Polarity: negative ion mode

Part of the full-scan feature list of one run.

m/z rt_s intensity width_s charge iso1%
128.033 89 5.9e1 8 - -
1056.134 89 4.5e1 8 - -
486.948 89 4.5e1 7 - -
785.999 89 6.0e1 6 - -
210.087 89 5.4e1 11 - -
748.024 90 1.1e2 7 - -
1084.148 91 2.0e2 7 1 44
777.070 92 6.7e1 9 - -
541.047 92 4.3e1 3 - -
816.019 92 1.1e2 10 - -
1051.126 93 8.2e1 5 1 43
540.044 93 2.5e2 6 - -
541.040 93 6.1e1 3 - -
137.007 94 4.5e1 35 - -
565.042 97 4.4e1 3 - -
436.033 98 1.5e2 7 1 20
392.027 99 5.2e1 4 - -
785.010 101 3.0e2 14 1 32
332.004 101 5.9e1 11 - -
361.027 101 7.7e1 5 - -
358.007 102 2.2e3 12 - -
359.022 102 5.3e2 11 - -
360.017 102 4.9e2 11 1 15
799.973 102 1.5e2 7 - -
556.948 102 5.6e1 6 - -
771.020 102 5.3e1 10 - -
747.056 103 5.6e1 8 - -
1192.014 103 5.4e1 6 1 51
259.008 104 1.1e2 10 - -
274.983 104 8.5e1 11 - -
1191.030 104 6.9e1 6 - -
486.944 104 6.3e1 6 - -
146.025 104 5.1e1 5 - -
1189.016 104 4.8e1 6 - -
779.058 104 4.2e1 6 - -
388.011 105 3.4e3 49 - -
389.029 105 1.5e3 19 - -
390.026 105 1.3e3 11 - -
815.019 105 5.8e2 7 1 29
829.978 105 3.0e2 5 1 31
391.034 105 2.0e2 18 - -
777.071 105 1.7e2 4 1 31
467.987 105 1.7e2 5 - -
1219.026 105 1.1e2 3 - -
388.499 105 5.6e1 3 - -
388.620 105 5.3e1 2 - -
1221.018 105 9.4e1 4 1 95
538.914 105 5.8e1 7 - -
818.016 105 5.5e1 8 - -
402.046 111 9.3e1 5 - -
763.196 113 1.8e2 4 1 26
611.130 114 3.5e2 5 1 29
513.133 115 8.1e1 4 - -
631.168 115 5.1e1 4 - -
450.049 115 3.2e2 4 - -
404.062 116 4.2e1 5 - -
515.155 118 1.1e2 5 - -
763.198 119 1.6e2 4 - -
645.169 119 6.0e1 4 - -
450.043 121 1.3e3 5 1 17
386.050 121 4.6e1 4 - -
647.189 121 1.4e2 4 1 32
685.171 124 7.7e1 3 - -
645.174 126 5.9e1 3 1 33
402.039 127 1.5e3 5 - -
403.048 127 3.1e2 4 - -
404.044 127 2.4e2 5 1 14
500.964 127 5.4e1 3 - -
392.007 129 5.0e1 3 - -
340.119 131 1.2e2 3 - -
303.069 133 5.8e1 3 - -
137.006 133 5.2e1 33 - -
783.032 136 4.3e2 5 1 29
274.987 136 2.4e2 4 - -
1172.038 137 1.0e3 4 1 57
665.120 137 4.3e2 3 1 22
769.039 137 3.4e2 5 1 32
767.061 137 3.2e2 5 - -
1142.074 137 1.3e2 3 1 50
895.959 137 1.1e2 5 - -
877.938 137 9.8e1 3 - -
795.992 137 9.3e1 4 - -
534.086 137 8.8e1 4 - -
209.988 137 8.6e1 4 - -
790.130 137 8.2e1 3 - -
194.010 137 6.4e1 2 - -
719.036 137 5.8e1 4 - -
1251.994 137 5.0e1 3 - -
879.941 137 5.0e1 3 - -
1179.063 137 4.8e1 4 - -
371.988 138 3.9e3 3 - -
373.015 138 3.2e3 3 - -
372.623 138 2.3e3 3 - -
745.074 138 2.0e3 3 1 28
372.484 138 2.0e3 3 - -
451.989 138 2.0e3 3 1 16
797.987 138 9.8e2 5 1 28
372.323 138 9.8e2 3 - -
1171.032 138 6.8e2 4 - -
825.033 138 4.7e2 4 1 31
130.030 138 4.3e2 3 - -
274.984 138 2.7e2 3 - -
240.998 138 2.1e2 4 - -
1118.122 138 1.8e2 3 1 45
373.257 138 1.5e2 3 - -
290.980 138 1.4e2 4 - -
374.593 138 1.4e2 2 - -
531.948 138 1.2e2 2 - -
373.819 138 1.0e2 3 - -
227.020 138 9.5e1 4 - -
878.951 138 8.8e1 4 - -
1156.074 138 8.7e1 4 1 56
292.082 138 7.9e1 4 - -
771.026 138 7.2e1 5 - -
1170.050 138 7.2e1 5 - -
1135.153 138 6.9e1 3 1 46
904.991 138 6.8e1 3 - -
320.954 138 6.0e1 3 - -
614.032 138 5.0e1 3 - -
1140.092 138 4.4e1 4 1 53
880.958 138 4.3e1 4 - -
259.007 138 4.3e2 5 - -
896.958 138 9.8e1 5 1 46
1544.089 138 5.7e1 4 1 125
1180.038 138 4.6e1 4 - -
718.032 139 2.0e2 5 - -
768.058 139 8.6e1 4 - -
1283.176 139 8.1e1 3 1 92
909.149 139 2.4e2 3 1 38
800.993 139 1.3e2 5 - -
248.842 139 6.7e1 3 - -
720.040 139 4.2e1 5 - -
1282.208 140 1.1e2 3 - -
536.098 140 1.6e2 3 - -
418.075 143 2.1e2 3 - -
464.058 144 1.8e3 3 1 20
562.978 144 5.2e1 3 - -
224.049 145 3.9e2 3 - -
180.063 145 5.4e1 3 - -
225.057 145 5.2e1 2 - -
208.057 146 8.9e1 4 - -
163.040 146 8.0e1 3 - -
342.087 147 3.1e2 3 - -
736.088 147 2.0e2 3 1 62
357.084 147 1.4e2 3 - -
395.003 147 8.4e1 2 1 22
349.020 147 7.1e1 3 - -
534.082 147 4.8e1 2 - -
343.086 147 1.9e2 4 - -
411.050 147 4.2e1 4 - -
303.066 148 1.9e2 2 - -
309.113 151 3.0e2 2 - -
466.044 151 7.2e1 3 - -
450.050 152 1.5e2 3 - -
374.050 153 2.0e2 3 - -
147.042 154 4.7e1 3 - -
479.030 155 1.2e2 4 - -
164.068 155 9.2e1 3 - -
463.043 155 8.8e1 3 - -
477.021 156 1.1e2 4 - -
450.050 161 3.0e2 4 1 23
374.049 161 2.8e2 3 - -
466.044 161 1.9e2 3 1 27
322.090 161 1.2e2 3 - -
450.046 162 3.9e2 3 - -
727.173 164 5.0e1 3 - -
138.053 166 6.0e1 3 - -
384.038 167 1.0e2 5 - -
403.997 170 1.0e2 3 - -
572.077 170 7.0e1 3 - -
480.073 172 1.5e3 3 - -
479.073 172 1.4e3 3 - -
576.992 172 2.5e2 3 1 27
414.080 172 1.6e2 3 - -
197.040 172 4.3e1 3 - -
481.082 173 2.3e2 4 - -
482.079 173 1.1e2 3 - -
493.045 175 4.7e1 4 - -
385.108 175 5.8e1 3 - -
432.091 176 6.4e1 2 - -
484.967 178 2.0e2 4 1 19
388.046 179 9.9e2 3 1 16
727.177 179 1.9e2 3 1 38
828.022 179 4.9e1 3 - -
137.006 182 5.5e1 50 - -
408.037 186 9.9e1 3 - -
422.036 188 5.0e2 3 1 17
421.042 188 4.9e2 3 - -
518.949 188 8.5e1 2 - -
372.037 188 4.9e1 5 - -
436.030 188 5.6e2 3 1 17
510.086 188 6.6e1 3 - -
508.087 189 3.8e2 3 - -
323.120 190 1.3e3 3 - -
324.133 190 2.8e2 3 - -
701.178 190 9.0e1 2 - -
377.047 190 6.5e1 3 - -
286.059 193 1.8e2 2 - -
429.974 193 9.5e1 4 - -
384.980 193 8.2e1 2 - -
152.006 193 5.8e1 3 - -
552.162 198 5.1e1 3 - -
591.008 202 3.5e2 3 - -
593.015 202 6.7e1 4 - -
562.061 202 5.4e1 3 - -
985.192 203 1.1e3 3 1 38
492.613 203 5.9e2 2 - -
1038.106 203 4.2e2 2 1 37
1532.207 203 1.4e2 2 - -
1009.162 203 1.3e2 2 - -
1007.171 203 1.1e2 2 - -
1023.147 203 7.9e1 3 - -
1535.227 203 6.7e1 2 - -
1011.157 203 5.1e1 3 - -
493.074 203 4.5e3 2 - -
492.761 203 1.7e3 2 - -
428.095 203 7.7e2 3 - -
495.084 203 4.8e2 3 - -
572.049 203 4.8e2 3 - -
496.098 203 2.6e2 4 - -
430.095 203 1.2e2 3 - -
1136.073 203 7.3e1 3 - -
248.842 203 7.0e1 4 - -
1433.253 203 6.3e1 2 - -
862.191 203 5.9e1 3 - -
1491.131 203 4.5e1 3 - -
940.145 204 1.2e3 2 1 37
993.059 204 2.8e2 3 1 43
860.190 204 2.5e2 2 - -
972.147 204 6.0e1 3 - -
642.969 204 5.4e1 5 - -
448.039 204 2.7e3 3 - -
388.065 204 4.9e2 3 1 19
815.141 204 3.8e2 3 - -
450.043 204 3.5e2 4 - -
895.092 204 3.0e2 3 1 40
479.036 204 2.5e2 4 - -
447.543 204 2.1e2 2 - -
962.124 204 1.0e2 3 1 38
817.142 204 9.8e1 3 - -
1441.120 204 9.4e1 3 - -
919.071 204 7.8e1 3 - -
545.008 204 5.4e1 4 - -
527.000 205 1.8e2 4 - -
463.042 205 1.2e2 5 - -
917.073 205 1.0e2 3 - -
950.005 205 6.4e1 3 - -
933.055 205 6.1e1 3 - -
481.042 205 6.0e1 4 - -
545.963 205 1.6e2 4 1 24
451.043 206 2.3e2 5 1 24
137.012 206 8.8e1 3 - -
537.185 207 8.6e1 3 1 40
417.091 207 7.0e1 3 - -
385.108 207 1.3e2 3 - -
224.060 207 6.7e1 3 - -
493.088 211 1.2e2 4 - -
388.065 212 2.1e2 3 - -
446.106 213 1.0e2 3 - -
755.190 214 1.2e2 2 - -
323.124 216 4.8e1 4 - -
508.089 222 2.9e2 4 1 23
1133.289 224 9.6e1 3 1 50
739.189 225 4.2e3 3 1 34
1133.269 225 8.8e1 5 - -
223.057 225 7.3e1 3 - -
385.110 225 5.9e1 5 - -
775.173 225 5.0e1 3 - -
1085.284 225 2.5e2 2 1 44
838.115 225 1.8e2 3 1 84
792.110 225 7.6e1 3 - -
443.989 226 9.6e1 2 1 38
744.073 226 4.2e1 2 - -
400.066 226 8.7e1 3 - -
435.057 228 7.4e2 3 - -
450.045 228 7.5e2 4 1 19
436.050 228 6.7e2 3 1 17
424.048 228 2.2e2 3 - -
532.967 228 1.1e2 2 - -
422.044 229 1.6e3 3 - -
423.055 229 3.4e2 3 - -
396.161 229 5.8e1 4 - -
551.161 230 1.5e2 5 - -
811.289 230 5.7e1 3 1 66
247.055 230 3.8e2 3 - -
531.030 230 2.3e2 4 1 24
206.051 230 1.7e2 3 - -
1210.251 230 1.5e2 3 1 84
325.087 230 1.1e2 3 - -
771.199 230 6.3e1 3 - -
861.108 230 5.4e1 4 - -
860.099 230 5.3e1 4 - -
485.022 230 4.2e1 5 - -
386.106 231 9.2e2 4 - -
223.054 231 7.1e2 3 1 16
824.129 231 4.3e2 3 1 43
530.025 231 3.9e2 4 - -
387.115 231 2.1e2 3 - -
871.136 231 1.7e2 3 1 40
164.044 231 1.2e2 3 1 16
265.068 231 1.2e2 3 - -
473.079 231 6.9e1 4 - -
190.022 231 1.8e2 3 - -
468.141 232 9.8e1 2 - -
137.006 232 5.2e1 20 - -
233.063 234 1.4e2 3 - -
575.968 235 2.1e2 5 - -
955.114 235 1.6e2 2 - -
1009.026 235 6.1e1 3 - -
479.049 236 1.3e3 3 - -
873.146 236 4.3e2 3 1 36
509.045 236 3.5e2 4 1 21
493.048 236 2.5e2 4 - -
480.058 236 2.1e2 3 - -
525.037 236 9.5e1 3 - -
711.088 236 8.9e1 3 - -
495.046 236 4.4e1 2 - -
481.048 236 3.9e2 5 1 19
509.040 236 2.9e2 4 1 25
475.038 236 5.4e1 4 - -
506.109 237 3.7e2 3 - -
389.120 237 1.3e2 3 - -
551.167 238 9.0e1 2 1 29
385.100 239 1.4e3 4 - -
205.044 239 4.1e2 3 - -
386.109 239 3.1e2 4 - -
223.055 239 2.8e2 3 1 12
609.128 239 2.0e2 3 - -
247.056 239 1.5e2 3 - -
190.023 239 6.5e1 4 - -
265.071 239 4.7e1 3 - -
164.044 239 4.3e1 3 - -
484.024 239 1.5e2 3 - -
519.175 240 1.8e2 3 1 27
681.224 240 1.6e2 3 1 36
667.176 241 6.0e1 5 1 41
137.007 241 5.5e1 32 - -
431.182 242 6.1e2 3 1 22
385.177 242 4.4e2 2 - -
223.128 242 7.9e1 4 - -
153.087 242 5.3e1 3 - -
161.042 242 5.0e1 3 - -
797.297 242 4.2e1 3 - -
389.115 242 1.0e2 3 - -
975.348 242 4.7e1 4 1 52
193.046 243 6.5e1 3 - -
755.192 247 8.0e1 4 1 42
551.165 249 6.1e1 8 - -
825.226 249 7.1e1 3 1 36
648.145 250 7.2e1 5 - -
1341.313 250 6.2e1 3 1 70
460.122 250 6.3e1 5 - -
563.086 251 1.1e2 2 - -
513.197 252 8.2e1 3 - -
769.188 253 7.3e1 4 1 36
438.171 254 5.3e1 4 - -
389.115 255 4.9e1 5 - -
593.134 256 1.9e3 3 1 29
692.057 256 9.1e1 3 - -
322.087 256 7.3e1 4 - -
402.079 257 7.4e2 3 1 20
420.025 257 8.7e1 4 - -
581.175 259 6.1e1 3 - -
623.151 260 4.5e1 4 - -
943.331 261 5.2e1 3 - -
753.210 262 2.4e2 4 1 39
591.164 262 6.6e1 3 - -
402.082 265 3.8e2 4 1 16
521.193 266 5.3e1 5 - -
329.135 266 4.9e1 3 - -
521.181 267 4.5e1 4 - -
813.299 268 1.3e2 3 1 41
797.305 268 1.0e2 4 1 49
480.054 271 3.0e2 4 1 27
575.966 271 1.3e2 3 - -
446.034 271 8.4e2 3 - -
478.053 271 8.0e2 3 - -
447.042 271 5.9e2 3 - -
449.069 271 5.5e2 4 - -
479.051 271 5.5e2 3 - -
547.982 271 6.6e1 4 - -
543.044 271 4.7e1 3 - -
448.057 272 2.4e3 3 - -
464.061 272 7.2e2 4 1 20
450.063 272 5.2e2 3 - -
546.992 272 8.7e1 4 - -
431.182 274 4.9e2 3 - -
530.100 274 1.8e2 3 1 32
485.101 274 6.6e1 3 - -
753.217 275 8.3e1 4 - -
753.206 276 8.4e1 4 1 31
577.139 277 1.8e3 4 1 31
676.055 277 1.1e2 5 - -
677.060 277 9.2e1 4 1 25
385.108 279 6.3e1 4 - -
565.180 280 1.2e2 5 - -
633.255 280 4.4e1 4 1 62
521.192 282 2.2e2 4 1 35
329.134 282 1.7e2 4 1 24
359.141 282 7.9e1 4 - -
